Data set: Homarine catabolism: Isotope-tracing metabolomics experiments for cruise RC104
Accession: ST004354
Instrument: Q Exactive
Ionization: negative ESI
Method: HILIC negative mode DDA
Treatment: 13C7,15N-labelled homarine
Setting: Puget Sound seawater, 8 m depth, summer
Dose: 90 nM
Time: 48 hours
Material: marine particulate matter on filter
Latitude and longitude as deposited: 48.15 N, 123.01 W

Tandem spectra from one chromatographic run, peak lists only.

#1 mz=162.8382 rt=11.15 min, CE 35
[
• 59.0126 | 0.8
• 121.0509 | 1.1
• 162.8382 | 100.0
]

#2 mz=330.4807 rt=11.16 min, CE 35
[
• 66.8995 | 26.0
• 70.9449 | 100.0
• 72.9420 | 80.3
• 81.9392 | 31.7
• 86.9371 | 30.0
• 87.9714 | 58.6
• 89.9685 | 45.3
• 113.0581 | 28.3
• 142.9719 | 38.0
• 276.9327 | 96.2
]

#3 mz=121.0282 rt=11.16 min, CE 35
[
• 65.9974 | 36.9
• 76.0383 | 70.9
• 121.0284 | 100.0
]

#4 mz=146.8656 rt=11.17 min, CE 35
[
• 74.9388 | 0.9
• 142.8155 | 0.5
• 146.8657 | 100.0
]

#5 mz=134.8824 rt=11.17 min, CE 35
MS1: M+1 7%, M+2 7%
[
• 59.0126 | 1.0
• 72.9918 | 0.7
• 75.0075 | 6.8
• 89.0230 | 0.8
• 99.9244 | 0.8
• 134.8824 | 100.0
]

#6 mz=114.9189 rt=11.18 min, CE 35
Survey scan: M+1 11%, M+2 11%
[
• 56.9797 | 0.8
• 71.0126 | 5.9
• 71.0491 | 1.4
• 114.9192 | 100.0
]

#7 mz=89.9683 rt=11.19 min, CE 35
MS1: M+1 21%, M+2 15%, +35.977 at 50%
[
• 50.0316 | 82.2
• 60.9020 | 100.0
• 67.0992 | 97.5
• 72.8874 | 83.3
]

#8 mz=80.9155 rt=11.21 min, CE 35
[
• 80.9155 | 100.0
• 80.9639 | 2.8
• 81.0445 | 1.6
]

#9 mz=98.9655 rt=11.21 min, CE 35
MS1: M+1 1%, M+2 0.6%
[
• 54.0337 | 70.4
• 65.0206 | 77.0
• 65.0899 | 70.7
• 73.8798 | 100.0
]

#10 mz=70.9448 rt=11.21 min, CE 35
[
• 54.6805 | 8.5
• 66.0104 | 8.6
• 67.9033 | 7.8
• 67.9594 | 9.0
• 70.9449 | 100.0
]

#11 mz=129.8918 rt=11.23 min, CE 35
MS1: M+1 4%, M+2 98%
[
• 129.8918 | 100.0
• 130.0400 | 1.2
]

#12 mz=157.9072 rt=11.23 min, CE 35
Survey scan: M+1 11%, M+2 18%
[
• 61.9871 | 100.0
• 157.9073 | 69.7
]

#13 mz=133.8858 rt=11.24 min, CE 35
[
• 65.0133 | 0.9
• 133.8859 | 100.0
]

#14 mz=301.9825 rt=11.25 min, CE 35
[
• 70.9448 | 100.0
• 70.9862 | 16.9
• 72.9419 | 47.8
• 80.9482 | 18.5
• 82.9915 | 19.7
• 87.9714 | 51.6
• 89.9685 | 32.7
• 153.1194 | 15.5
• 158.1234 | 17.0
• 282.9893 | 19.3
• 300.2681 | 17.6
]

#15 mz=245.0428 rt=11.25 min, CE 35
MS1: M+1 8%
[
• 78.9578 | 61.6
• 96.9684 | 4.6
• 152.9948 | 85.0
• 171.0055 | 37.0
• 245.0428 | 100.0
]

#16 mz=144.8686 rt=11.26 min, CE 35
[
• 72.9418 | 2.3
• 72.9839 | 0.6
• 74.9389 | 1.6
• 83.0490 | 2.0
• 101.0595 | 2.7
• 118.0399 | 1.8
• 144.8687 | 100.0
]

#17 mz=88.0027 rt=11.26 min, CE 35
[
• 64.0910 | 9.9
• 66.6493 | 8.6
• 66.7888 | 9.3
• 66.8557 | 9.5
• 69.6994 | 8.5
• 69.7835 | 8.5
• 72.6791 | 7.9
• 72.8456 | 8.9
• 79.4850 | 10.2
• 81.1248 | 8.5
• 86.3743 | 8.1
• 86.4813 | 8.3
• 88.0028 | 100.0
]

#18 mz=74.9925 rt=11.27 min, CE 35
[
• 54.8964 | 0.8
• 72.9919 | 1.9
• 74.9925 | 100.0
]

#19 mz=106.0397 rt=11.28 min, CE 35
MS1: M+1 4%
[
• 52.9789 | 0.8
• 59.9953 | 2.0
• 64.0180 | 11.1
• 65.0133 | 16.7
• 66.9736 | 0.9
• 67.0296 | 1.0
• 69.9342 | 0.9
• 72.9868 | 1.1
• 94.0881 | 0.8
• 103.9368 | 0.9
• 106.0398 | 100.0
]

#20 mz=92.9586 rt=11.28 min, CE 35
[
• 65.0132 | 12.7
• 73.0102 | 7.9
• 92.9587 | 100.0
]

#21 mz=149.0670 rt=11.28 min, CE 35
[
• 59.0126 | 51.8
• 63.9524 | 20.4
• 63.9618 | 16.6
• 64.0274 | 20.2
• 64.0415 | 19.4
• 73.9535 | 22.0
• 76.9118 | 20.3
• 88.0346 | 17.4
• 94.9256 | 18.1
• 149.0666 | 100.0
]

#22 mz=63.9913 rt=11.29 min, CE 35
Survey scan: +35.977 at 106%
[
• 63.9611 | 0.6
• 63.9913 | 100.0
]

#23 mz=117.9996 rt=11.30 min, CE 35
[
• 64.0180 | 33.7
• 72.0078 | 51.2
• 73.0282 | 26.9
• 74.0235 | 100.0
• 74.0316 | 55.2
]

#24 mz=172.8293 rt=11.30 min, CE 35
[
• 57.0334 | 3.2
• 59.0126 | 2.6
• 65.0132 | 2.4
• 72.8805 | 2.2
• 72.9417 | 2.3
• 80.0220 | 2.0
• 83.0490 | 4.5
• 85.0646 | 6.0
• 87.0076 | 3.4
• 91.0288 | 2.6
• 94.9793 | 2.5
• 111.0440 | 8.9
• 111.0803 | 37.4
• 112.9220 | 15.9
• 114.9190 | 12.3
• 119.0294 | 2.1
• 129.0546 | 7.9
• 129.0908 | 3.3
• 132.0555 | 5.6
• 136.8617 | 8.0
• 142.1056 | 2.0
• 146.0350 | 2.6
• 154.9465 | 17.1
• 155.0342 | 5.1
• 172.8299 | 100.0
]

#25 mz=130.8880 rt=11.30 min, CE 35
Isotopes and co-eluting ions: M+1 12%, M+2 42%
[
• 130.8881 | 100.0
]

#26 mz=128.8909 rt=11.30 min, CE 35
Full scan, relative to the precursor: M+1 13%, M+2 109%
[
• 128.8910 | 100.0
]

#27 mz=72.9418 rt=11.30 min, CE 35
[
• 55.7318 | 10.1
• 56.4019 | 10.0
• 57.8904 | 9.5
• 60.1437 | 8.5
• 60.2557 | 8.8
• 62.3540 | 9.8
• 62.5674 | 8.3
• 65.1518 | 9.5
• 65.3820 | 11.0
• 72.9419 | 100.0
]

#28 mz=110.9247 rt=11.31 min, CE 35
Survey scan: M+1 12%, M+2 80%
[
• 73.9278 | 0.7
• 110.9248 | 100.0
]

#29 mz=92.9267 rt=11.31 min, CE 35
[
• 57.9607 | 1.6
• 65.0134 | 2.7
• 92.9267 | 100.0
]

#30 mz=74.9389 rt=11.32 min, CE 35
[
• 51.0263 | 13.6
• 52.0135 | 15.6
• 70.9375 | 16.1
• 72.9918 | 25.6
• 74.9389 | 100.0
]
